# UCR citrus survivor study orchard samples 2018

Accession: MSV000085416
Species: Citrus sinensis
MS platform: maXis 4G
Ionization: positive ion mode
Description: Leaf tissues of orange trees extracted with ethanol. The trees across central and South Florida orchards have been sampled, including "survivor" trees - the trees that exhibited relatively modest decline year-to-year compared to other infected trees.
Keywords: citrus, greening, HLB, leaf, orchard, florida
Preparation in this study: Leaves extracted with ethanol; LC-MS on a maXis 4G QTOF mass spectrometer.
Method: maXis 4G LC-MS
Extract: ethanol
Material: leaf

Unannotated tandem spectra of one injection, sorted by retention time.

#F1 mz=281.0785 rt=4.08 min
(281.080, 100), (229.086, 19), (224.109, 13), (196.116, 11), (193.996, 10), (214.087, 10), (252.098, 9), (254.782, 9), (116.058, 8), (167.084, 8), (161.058, 8), (144.979, 7), (169.067, 7), (174.047, 7)

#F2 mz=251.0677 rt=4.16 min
(251.066, 100), (99.046, 12), (193.085, 11), (239.100, 10), (167.081, 10), (157.062, 9), (166.089, 9), (145.050, 9), (81.071, 8), (161.134, 8), (125.065, 8), (175.112, 8), (195.060, 7), (188.048, 7)

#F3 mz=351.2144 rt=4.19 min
(351.215, 100), (349.141, 50), (349.194, 6), (271.063, 5), (241.192, 4), (209.112, 4), (125.093, 4), (321.101, 4), (335.235, 4), (124.041, 4), (315.154, 4), (85.066, 3), (270.138, 3), (182.045, 3)

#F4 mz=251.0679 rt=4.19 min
(251.068, 100), (173.053, 13), (167.088, 13), (127.033, 12), (195.073, 12), (105.036, 11), (167.814, 10), (119.085, 10), (175.113, 10), (207.128, 8), (224.049, 8), (157.103, 7), (176.154, 7), (162.055, 7)

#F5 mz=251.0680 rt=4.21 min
(251.066, 100), (195.070, 18), (234.184, 11), (235.168, 11), (184.058, 11), (155.084, 9), (147.114, 9), (173.091, 9), (189.160, 8), (81.066, 8), (170.027, 8), (137.043, 8), (119.086, 7), (223.098, 7)

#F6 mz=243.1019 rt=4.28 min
(243.104, 100), (189.056, 70), (131.049, 29), (159.044, 18), (201.052, 18), (190.059, 12), (187.042, 11), (173.058, 10), (175.040, 10), (226.183, 10), (213.054, 9), (115.054, 7), (213.088, 6), (197.059, 6)

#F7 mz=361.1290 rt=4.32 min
(211.060, 100), (361.126, 67), (359.110, 33), (327.247, 13), (329.068, 12), (323.188, 12), (328.059, 10), (168.039, 10), (177.054, 10), (341.194, 10), (196.040, 9), (263.166, 9), (167.035, 8), (212.063, 7)

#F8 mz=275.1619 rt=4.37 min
(256.132, 100), (275.162, 87), (226.087, 35), (257.136, 14), (224.109, 11), (227.090, 10), (259.103, 7), (209.086, 6), (202.086, 5), (259.044, 4), (189.047, 4), (211.060, 4), (144.081, 3), (212.075, 3)

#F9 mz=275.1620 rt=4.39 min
(256.133, 100), (275.163, 27), (226.086, 26), (257.137, 21), (224.104, 10), (202.088, 8), (144.080, 4), (172.075, 4), (245.086, 4), (227.088, 4), (161.058, 4), (225.109, 3), (241.112, 3), (246.138, 3)

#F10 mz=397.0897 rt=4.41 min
(397.088, 100), (83.085, 15), (143.080, 10), (255.089, 9), (145.120, 8), (263.040, 8), (183.100, 7), (95.087, 7), (202.061, 7), (221.052, 7), (159.022, 7), (207.062, 7), (137.057, 6), (257.158, 6)

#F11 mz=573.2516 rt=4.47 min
(573.251, 100), (345.240, 14), (349.141, 10), (243.173, 6), (125.056, 5), (501.230, 3), (305.155, 3), (371.679, 3), (328.157, 3), (233.125, 2), (265.117, 2), (557.288, 2), (152.069, 2), (326.097, 2)

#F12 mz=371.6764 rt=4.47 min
(371.675, 100), (360.085, 82), (357.121, 71), (314.076, 55), (271.063, 51), (286.083, 46), (285.060, 45), (343.083, 43), (342.074, 32), (300.091, 20), (358.137, 20), (339.105, 18), (317.068, 17), (298.072, 16)

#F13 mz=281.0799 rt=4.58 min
(281.078, 100), (115.073, 37), (105.073, 30), (159.116, 20), (207.070, 20), (181.090, 18), (203.875, 18), (172.074, 18), (158.997, 17), (173.115, 17), (220.204, 17), (249.122, 17), (145.047, 16), (219.177, 16)

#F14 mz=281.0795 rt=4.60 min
(281.080, 100), (153.021, 13), (129.067, 11), (247.074, 9), (257.132, 9), (105.068, 9), (276.093, 8), (125.099, 8), (133.099, 8), (231.874, 8), (173.006, 8), (227.191, 8), (165.095, 7), (119.085, 7)

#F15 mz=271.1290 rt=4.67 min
(271.131, 100), (211.095, 9), (217.157, 9), (257.070, 9), (183.100, 8), (137.062, 7), (131.084, 6), (138.061, 6), (111.081, 6), (155.068, 5), (172.079, 5), (245.082, 5), (190.171, 5), (151.115, 5)

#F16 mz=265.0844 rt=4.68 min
(265.086, 100), (263.160, 29), (135.087, 19), (115.081, 18), (105.033, 17), (189.099, 17), (213.123, 16), (179.020, 16), (137.093, 15), (220.136, 15), (195.028, 14), (249.141, 14), (101.994, 14), (178.073, 14)

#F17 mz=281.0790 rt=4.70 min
(281.079, 100), (177.008, 29), (111.042, 21), (272.114, 21), (278.218, 19), (133.099, 19), (219.144, 18), (109.100, 15), (208.139, 15), (175.146, 14), (208.102, 14), (223.179, 14), (121.104, 13), (120.092, 13)

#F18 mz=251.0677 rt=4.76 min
(251.069, 100), (166.086, 24), (147.064, 9), (137.060, 7), (233.130, 7), (143.079, 6), (207.055, 6), (249.182, 6), (175.110, 6), (100.054, 6), (157.068, 6), (211.109, 6), (149.128, 5), (149.023, 5)

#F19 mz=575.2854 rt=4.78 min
(345.243, 100), (349.143, 100), (469.221, 94), (451.212, 43), (355.187, 38), (81.032, 36), (470.225, 34), (350.146, 31), (157.100, 27), (125.056, 26), (133.096, 26), (377.212, 25), (434.212, 25), (423.217, 24)

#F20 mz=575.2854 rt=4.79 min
(469.222, 100), (349.142, 89), (451.207, 69), (345.240, 68), (470.230, 60), (147.115, 40), (355.189, 38), (337.179, 33), (423.218, 33), (515.273, 32), (243.172, 31), (309.182, 27), (145.102, 26), (119.084, 26)

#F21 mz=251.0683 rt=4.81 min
(251.069, 100), (97.101, 12), (175.115, 10), (195.062, 9), (229.087, 9), (211.064, 9), (245.049, 9), (209.084, 8), (225.164, 8), (135.121, 8), (241.965, 8), (113.061, 7), (175.150, 7), (191.141, 7)

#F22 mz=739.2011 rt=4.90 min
(395.111, 100), (365.100, 54), (396.114, 22), (366.102, 15), (380.089, 5), (397.121, 5), (335.051, 4), (367.110, 2), (367.077, 2)

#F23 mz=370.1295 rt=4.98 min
(370.129, 100), (355.106, 50), (343.080, 23), (340.083, 17), (312.093, 11), (356.110, 9), (329.103, 7), (357.107, 6), (358.109, 6), (344.086, 5), (315.085, 4), (339.087, 3), (327.083, 3), (322.074, 3)

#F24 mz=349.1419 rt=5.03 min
(349.142, 100), (347.101, 42), (332.087, 9), (95.089, 7), (331.080, 7), (285.069, 6), (346.107, 6), (194.051, 6), (195.045, 6), (303.077, 5), (132.057, 5), (263.082, 5), (327.104, 5), (215.063, 4)

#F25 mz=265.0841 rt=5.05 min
(161.141, 100), (159.034, 93), (193.069, 84), (189.165, 68), (117.070, 59), (165.030, 59), (182.053, 57), (121.068, 53), (195.055, 53), (227.041, 53), (190.054, 51), (223.096, 51), (95.011, 49), (165.048, 47)

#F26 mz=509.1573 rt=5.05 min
(281.078, 100), (251.065, 32), (299.090, 22), (283.093, 18), (282.081, 16), (269.084, 16), (252.073, 8), (265.086, 8), (300.094, 7), (259.100, 7), (507.227, 6), (205.047, 6), (85.028, 4), (221.190, 4)

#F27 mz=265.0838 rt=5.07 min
(265.081, 100), (263.063, 32), (240.063, 28), (195.080, 21), (147.116, 20), (204.075, 18), (207.053, 17), (211.041, 17), (133.020, 16), (231.060, 16), (227.039, 16), (239.077, 16), (135.001, 15), (219.101, 15)

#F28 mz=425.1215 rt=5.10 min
(425.123, 100), (263.054, 9), (395.070, 8), (410.098, 7), (395.103, 3), (133.099, 3), (202.082, 2), (297.067, 2), (321.080, 2), (380.154, 2), (273.219, 2), (335.052, 2), (423.197, 2), (99.045, 2)

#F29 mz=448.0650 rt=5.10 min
(194.009, 100), (281.079, 34), (448.066, 24), (195.013, 14), (196.007, 7), (165.979, 7), (282.080, 5), (283.073, 4), (167.995, 3), (237.049, 2)

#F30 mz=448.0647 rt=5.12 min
(194.010, 100), (281.078, 37), (448.063, 22), (195.011, 15), (165.979, 9), (196.004, 8), (282.082, 5), (197.007, 4), (283.082, 3), (255.067, 2), (88.074, 2), (136.022, 2), (238.054, 2), (229.094, 2)

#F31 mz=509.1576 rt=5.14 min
(281.082, 100), (251.070, 56), (265.083, 36), (252.072, 18), (299.103, 15), (282.084, 15), (105.032, 14), (185.114, 10), (199.115, 10), (254.114, 10), (266.092, 10), (151.073, 10), (207.102, 10), (250.096, 9)

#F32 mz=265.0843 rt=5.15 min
(265.085, 100), (263.095, 12), (231.156, 11), (167.038, 11), (217.155, 11), (165.055, 11), (263.192, 11), (145.048, 9), (221.044, 9), (165.121, 9), (177.041, 9), (181.086, 9), (191.104, 9), (201.083, 9)

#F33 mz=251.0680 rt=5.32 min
(251.069, 100), (237.092, 1), (127.095, 1)

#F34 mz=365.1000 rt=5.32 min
(365.105, 100), (213.055, 8), (229.087, 8), (275.073, 5), (185.060, 5), (357.096, 3), (335.057, 3), (155.086, 3), (222.056, 3), (211.074, 2), (331.060, 2), (350.075, 2), (339.094, 2), (245.041, 2)

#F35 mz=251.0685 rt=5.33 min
(251.069, 100), (195.062, 1)

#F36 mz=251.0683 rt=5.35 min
(251.068, 100), (219.082, 1)

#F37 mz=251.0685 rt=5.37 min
(251.070, 100), (161.037, 1), (133.999, 1), (181.045, 1), (245.116, 1), (238.222, 1), (236.181, 1), (123.013, 1), (135.080, 1), (125.097, 1), (133.104, 1), (185.063, 1), (165.052, 1), (183.117, 1)

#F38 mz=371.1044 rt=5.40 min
(343.085, 100), (229.085, 100), (345.056, 93), (371.104, 89), (360.081, 58), (347.023, 54), (369.134, 54), (197.009, 53), (329.098, 52), (266.074, 40), (314.064, 37), (330.034, 36), (175.039, 31), (340.085, 31)

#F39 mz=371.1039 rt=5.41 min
(371.104, 100), (229.087, 88), (343.085, 77), (345.059, 60), (327.050, 45), (369.128, 36), (347.020, 36), (314.070, 32), (266.070, 31), (197.009, 30), (213.052, 28), (211.075, 26), (151.039, 23), (358.102, 22)

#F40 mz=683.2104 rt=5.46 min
(455.131, 100), (456.138, 27), (425.085, 26), (440.108, 15), (426.088, 5), (457.138, 5), (441.116, 3)

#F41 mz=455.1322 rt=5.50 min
(229.085, 100), (455.134, 51), (230.091, 9), (214.063, 7), (425.093, 6), (411.111, 5), (413.264, 4), (133.095, 4), (159.043, 4), (149.097, 3), (185.062, 3), (201.053, 3), (189.058, 3), (196.081, 3)

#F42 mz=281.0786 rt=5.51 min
(281.081, 100), (191.023, 13), (239.079, 12), (97.104, 12), (171.013, 12), (224.109, 11), (167.034, 11), (209.054, 11), (142.079, 10), (213.036, 10), (224.063, 10), (266.161, 9), (269.116, 9), (258.132, 9)

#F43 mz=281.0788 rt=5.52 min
(281.082, 100), (95.083, 13), (203.064, 13), (260.293, 12), (179.079, 12), (135.074, 12), (204.184, 12), (224.107, 12), (261.116, 11), (240.234, 10), (241.135, 10), (179.048, 10), (205.096, 10), (243.098, 10)

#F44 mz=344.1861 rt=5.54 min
(242.118, 100), (344.188, 66), (313.070, 43), (200.071, 14), (260.131, 14), (314.076, 13), (243.122, 11), (125.057, 9), (297.078, 9), (330.079, 9), (315.086, 7), (284.075, 7), (328.094, 7), (188.069, 6)

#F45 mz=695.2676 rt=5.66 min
(323.147, 100), (395.110, 69), (365.063, 22), (396.115, 17), (324.150, 16), (380.087, 8), (366.066, 4), (397.117, 3), (578.163, 3), (325.153, 2)

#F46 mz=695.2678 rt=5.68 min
(323.147, 100), (395.112, 80), (365.064, 24), (396.116, 18), (324.151, 14), (380.089, 9), (366.068, 4), (397.116, 4), (381.087, 2)

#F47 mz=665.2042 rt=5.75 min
(416.121, 100), (536.159, 98), (411.109, 55), (536.660, 46), (373.133, 31), (259.096, 28), (296.081, 19), (537.161, 19), (305.082, 18), (374.131, 17), (290.062, 14), (425.127, 13), (545.164, 10), (537.663, 10)

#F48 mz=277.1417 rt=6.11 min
(277.145, 100), (217.114, 59), (201.012, 18), (107.051, 17), (212.944, 16), (120.025, 16), (107.084, 15), (203.179, 15), (234.044, 15), (274.089, 15), (275.085, 15), (157.085, 14), (266.075, 14), (266.096, 14)

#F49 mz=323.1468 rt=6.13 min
(270.077, 100), (323.148, 47), (255.052, 18), (281.079, 7), (227.059, 5), (242.082, 4), (271.080, 4), (299.085, 3), (297.113, 2), (256.055, 2)

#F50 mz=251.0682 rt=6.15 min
(251.068, 100), (195.062, 14), (220.100, 14), (149.140, 13), (123.048, 9), (107.083, 8), (191.140, 7)

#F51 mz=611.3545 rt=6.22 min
(317.171, 100), (368.126, 24), (318.176, 24), (280.127, 9), (350.147, 9), (358.161, 8), (609.264, 8), (353.171, 7), (163.109, 7), (463.123, 7), (369.258, 7), (323.150, 7), (383.071, 6), (367.070, 6)

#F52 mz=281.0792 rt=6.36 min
(281.077, 100), (250.074, 17), (137.138, 16), (166.052, 13), (133.070, 13), (209.076, 13), (203.069, 12), (258.083, 12), (256.059, 12), (245.103, 11), (274.091, 10), (119.085, 10), (219.123, 10), (244.112, 10)

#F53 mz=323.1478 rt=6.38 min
(323.147, 100), (281.081, 29), (241.051, 10), (299.091, 5), (271.097, 4), (239.069, 4), (201.169, 4), (285.111, 4), (282.074, 4), (273.134, 4), (211.078, 3), (213.054, 3), (290.096, 3), (133.097, 3)

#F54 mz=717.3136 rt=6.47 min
(717.313, 100), (497.181, 25), (672.283, 14), (671.268, 13), (498.184, 13), (483.165, 12), (484.175, 12), (469.152, 11), (699.306, 9), (499.193, 9), (482.154, 8), (673.281, 7), (470.153, 7), (571.219, 6)

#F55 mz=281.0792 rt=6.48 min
(281.081, 100), (225.187, 15), (85.867, 13), (232.099, 13), (271.043, 12), (107.046, 11), (226.100, 11), (235.144, 11), (205.132, 10), (109.102, 10), (121.064, 10), (138.138, 9), (198.134, 9), (97.102, 9)

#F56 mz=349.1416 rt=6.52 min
(324.086, 100), (284.056, 71), (349.141, 71), (298.069, 32), (242.043, 30), (338.103, 25), (229.089, 21), (309.065, 21), (339.107, 20), (283.053, 20), (296.052, 19), (296.085, 14), (340.113, 13), (238.049, 12)

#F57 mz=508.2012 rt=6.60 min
(267.100, 100), (285.110, 18), (395.152, 16), (245.118, 15), (268.102, 10), (265.084, 8), (395.654, 7), (291.105, 7), (282.103, 3), (246.122, 2), (286.114, 2), (389.153, 2)

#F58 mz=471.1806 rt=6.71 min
(471.183, 100), (189.055, 91), (203.071, 50), (269.120, 48), (297.148, 40), (175.038, 35), (255.103, 23), (215.070, 23), (283.134, 16), (229.087, 16), (241.089, 13), (159.044, 13), (295.129, 12), (363.092, 11)

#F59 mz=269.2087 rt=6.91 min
(269.210, 100), (201.055, 15), (174.068, 13), (188.047, 13), (173.064, 13), (243.139, 9), (202.063, 9), (163.071, 8), (203.073, 8), (187.114, 7), (145.066, 6), (107.084, 6), (187.076, 6), (229.087, 5)

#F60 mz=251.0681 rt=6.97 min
(251.068, 100), (123.081, 18), (193.091, 18), (195.067, 17), (109.099, 12), (233.189, 12), (96.090, 12), (224.080, 12), (95.086, 11), (175.028, 11), (177.052, 11), (107.014, 11), (97.040, 10), (120.087, 10)

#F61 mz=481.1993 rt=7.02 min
(481.199, 100), (251.071, 41), (265.085, 25), (200.109, 16), (467.366, 13), (177.056, 6), (252.066, 5), (182.089, 5), (343.192, 4), (189.055, 4), (479.354, 4), (201.108, 4), (177.112, 4), (459.131, 4)

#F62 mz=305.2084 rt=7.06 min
(305.208, 100), (203.106, 11), (275.202, 9), (281.074, 7), (272.072, 7), (290.080, 5), (185.055, 5), (149.094, 4), (259.090, 4), (267.101, 4), (291.768, 4), (267.164, 4), (272.161, 4), (189.055, 4)

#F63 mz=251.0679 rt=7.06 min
(251.068, 100), (195.065, 22), (249.109, 17), (162.066, 11), (160.084, 10), (238.079, 9), (119.086, 9), (193.156, 9), (105.034, 9), (235.097, 8), (128.983, 7), (208.074, 7), (249.142, 7), (217.080, 7)

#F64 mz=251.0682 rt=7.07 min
(251.066, 100), (249.114, 29), (208.104, 15), (135.081, 15), (195.066, 13), (87.085, 11), (197.067, 11), (231.118, 11), (232.103, 11), (186.098, 11), (123.111, 10), (105.006, 10), (249.184, 10), (127.006, 9)

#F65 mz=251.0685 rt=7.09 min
(251.069, 100), (249.186, 20), (249.123, 8), (239.100, 7), (208.111, 7), (214.110, 6), (180.079, 6), (151.110, 6), (194.127, 6), (170.041, 5), (128.983, 5), (194.042, 4), (114.954, 4), (149.129, 4)

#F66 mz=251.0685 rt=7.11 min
(251.071, 100), (194.046, 13), (195.078, 13), (113.060, 12), (249.178, 12), (121.062, 11), (107.085, 11), (111.081, 10), (131.084, 10), (149.026, 9), (200.042, 9), (116.967, 9), (193.122, 9), (105.036, 8)

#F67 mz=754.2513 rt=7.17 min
(367.153, 100), (368.156, 22), (410.085, 15), (216.007, 11), (412.088, 7), (369.157, 6), (186.054, 5), (218.003, 5), (411.094, 5), (380.081, 4), (379.070, 3), (243.102, 3)

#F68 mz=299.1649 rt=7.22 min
(187.039, 100), (299.167, 59), (243.103, 43), (188.044, 19), (131.049, 16), (159.044, 14), (244.104, 9), (175.041, 5), (232.104, 3), (135.082, 2), (275.073, 2), (189.045, 2)

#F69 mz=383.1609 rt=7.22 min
(134.060, 100), (218.118, 96), (383.162, 23), (152.072, 17), (219.120, 16), (313.145, 12), (135.063, 9), (161.095, 7), (232.097, 7), (144.056, 6), (187.079, 6), (314.147, 4), (381.241, 3), (119.082, 3)

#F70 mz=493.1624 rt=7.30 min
(493.162, 100), (265.087, 35), (184.073, 20), (267.101, 9), (469.662, 8), (266.092, 7), (251.066, 6), (104.107, 5), (470.162, 4), (269.077, 4), (285.113, 4), (386.130, 4), (236.147, 4), (471.163, 3)

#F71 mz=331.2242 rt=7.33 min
(243.172, 100), (81.030, 53), (111.042, 43), (244.174, 23), (331.221, 21), (119.086, 10), (147.114, 8), (329.250, 8), (124.055, 7), (107.084, 6), (314.297, 6), (81.069, 6), (329.158, 6), (191.024, 6)

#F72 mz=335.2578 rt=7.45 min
(335.260, 100), (81.068, 18), (135.118, 11), (123.119, 8), (93.069, 8), (161.131, 7), (121.091, 6), (131.081, 6), (223.083, 6), (95.084, 6), (333.283, 6), (280.265, 5), (149.139, 5), (183.147, 5)

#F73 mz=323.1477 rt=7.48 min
(323.148, 100), (281.080, 39), (299.092, 13), (282.083, 10), (321.128, 6), (241.046, 5), (259.099, 5), (300.096, 5), (311.085, 5), (321.200, 5), (193.160, 4), (183.083, 4), (215.076, 4), (274.115, 4)

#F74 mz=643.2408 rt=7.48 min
(569.198, 100), (643.243, 97), (623.249, 71), (542.211, 45), (570.202, 42), (571.205, 38), (441.184, 33), (599.207, 32), (383.172, 30), (481.148, 30), (325.161, 30), (541.218, 27), (512.197, 25), (453.160, 24)

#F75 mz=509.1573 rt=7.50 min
(281.078, 100), (255.233, 56), (312.289, 54), (251.069, 43), (265.082, 27), (102.090, 20), (123.116, 20), (282.087, 20), (299.088, 18), (81.071, 18), (507.254, 16), (371.110, 13), (509.164, 12), (338.299, 11)

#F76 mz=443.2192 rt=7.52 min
(443.220, 100), (199.110, 10), (441.223, 8), (243.213, 8), (161.060, 7), (403.183, 7), (217.161, 7), (441.312, 6), (287.002, 6), (119.085, 6), (138.995, 6), (155.012, 5), (234.028, 5), (281.080, 5)

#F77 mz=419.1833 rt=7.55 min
(419.181, 100), (389.084, 27), (189.053, 23), (345.063, 14), (107.087, 13), (285.086, 11), (312.079, 11), (303.054, 11), (297.115, 10), (401.117, 10), (244.231, 9), (213.094, 9), (255.135, 9), (276.097, 9)

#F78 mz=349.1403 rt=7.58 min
(243.149, 100), (325.724, 98), (149.133, 82), (325.105, 82), (123.083, 80), (132.015, 79), (227.069, 75), (166.062, 68), (195.122, 64), (227.088, 64), (321.045, 64), (225.010, 63), (337.097, 63), (311.066, 61)

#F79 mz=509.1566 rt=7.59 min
(281.079, 100), (251.065, 64), (265.086, 39), (313.277, 36), (507.184, 23), (239.239, 17), (282.090, 17), (339.293, 16), (331.282, 15), (507.233, 14), (280.134, 13), (259.102, 12), (299.091, 11), (507.299, 10)

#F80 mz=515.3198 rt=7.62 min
(515.318, 100), (259.094, 7), (513.350, 6), (260.106, 5), (513.311, 5), (293.101, 4), (374.134, 4), (328.299, 4), (320.182, 4), (309.102, 4), (177.166, 4), (270.112, 4), (431.144, 4), (333.163, 4)

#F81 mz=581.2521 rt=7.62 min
(581.251, 100), (479.183, 41), (340.118, 18), (265.085, 12), (480.192, 12), (345.097, 6), (189.053, 6), (339.154, 5), (350.146, 4), (310.066, 4), (339.121, 4), (481.199, 3), (259.096, 2), (284.059, 2)

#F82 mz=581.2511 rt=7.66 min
(340.118, 100), (581.253, 28), (339.110, 18), (284.053, 16), (310.072, 14), (341.122, 12), (479.182, 11), (324.085, 8), (298.074, 6), (301.138, 6), (468.156, 5), (271.058, 4), (311.077, 4), (325.087, 4)

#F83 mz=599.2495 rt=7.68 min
(599.251, 100), (596.234, 24), (343.223, 17), (557.237, 15), (257.079, 15), (288.088, 12), (537.251, 12), (597.236, 11), (475.215, 10), (558.245, 9), (527.266, 9), (123.041, 8), (538.248, 7), (450.241, 7)

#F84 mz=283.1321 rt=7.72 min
(271.080, 100), (262.074, 37), (280.087, 20), (189.056, 11), (225.092, 7), (272.085, 6), (263.075, 5), (182.072, 4), (155.087, 4), (168.044, 4), (177.049, 4), (210.065, 3), (159.040, 3), (131.049, 3)

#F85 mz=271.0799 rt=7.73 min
(271.080, 100), (262.076, 42), (168.049, 27), (225.093, 21), (189.056, 17), (95.088, 12), (227.117, 12), (190.062, 11), (141.029, 10), (149.041, 9), (225.220, 9), (149.132, 9), (193.106, 8), (241.021, 8)

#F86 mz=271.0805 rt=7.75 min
(262.071, 100), (210.065, 48), (137.067, 42), (159.039, 29), (269.213, 29), (95.084, 28), (184.082, 28), (257.065, 26), (184.049, 25), (175.057, 23), (205.155, 23), (139.021, 22), (141.028, 22), (189.051, 22)

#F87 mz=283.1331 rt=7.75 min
(271.080, 100), (262.076, 42), (280.085, 28), (189.055, 17), (225.092, 11), (210.067, 8), (131.048, 5), (183.078, 4), (283.134, 4), (177.048, 4), (281.051, 4), (263.079, 3), (203.071, 3), (281.090, 3)

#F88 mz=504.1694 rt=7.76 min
(265.084, 100), (189.055, 29), (485.198, 20), (266.086, 12), (504.167, 9), (203.070, 9), (262.076, 8), (283.134, 7), (486.201, 5), (131.049, 5), (271.081, 5), (190.058, 4), (255.104, 4), (280.084, 3)

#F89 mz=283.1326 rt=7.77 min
(271.080, 100), (262.074, 68), (280.086, 24), (189.056, 22), (225.091, 13), (155.084, 11), (263.075, 9), (211.074, 9), (168.046, 7), (183.080, 7), (257.034, 7), (281.050, 6), (210.071, 6), (283.134, 6)

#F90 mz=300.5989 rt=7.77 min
(289.090, 100), (262.076, 54), (280.085, 42), (271.081, 29), (210.065, 12), (231.105, 12), (182.071, 11), (159.038, 10), (286.046, 8), (150.034, 7), (163.074, 6), (225.091, 6), (201.166, 5), (141.029, 5)

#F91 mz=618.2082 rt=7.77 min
(504.171, 100), (504.670, 61), (262.074, 59), (615.226, 34), (541.190, 26), (505.176, 23), (271.078, 23), (605.240, 21), (587.242, 20), (383.122, 18), (280.087, 16), (511.142, 13), (384.128, 11), (505.661, 10)
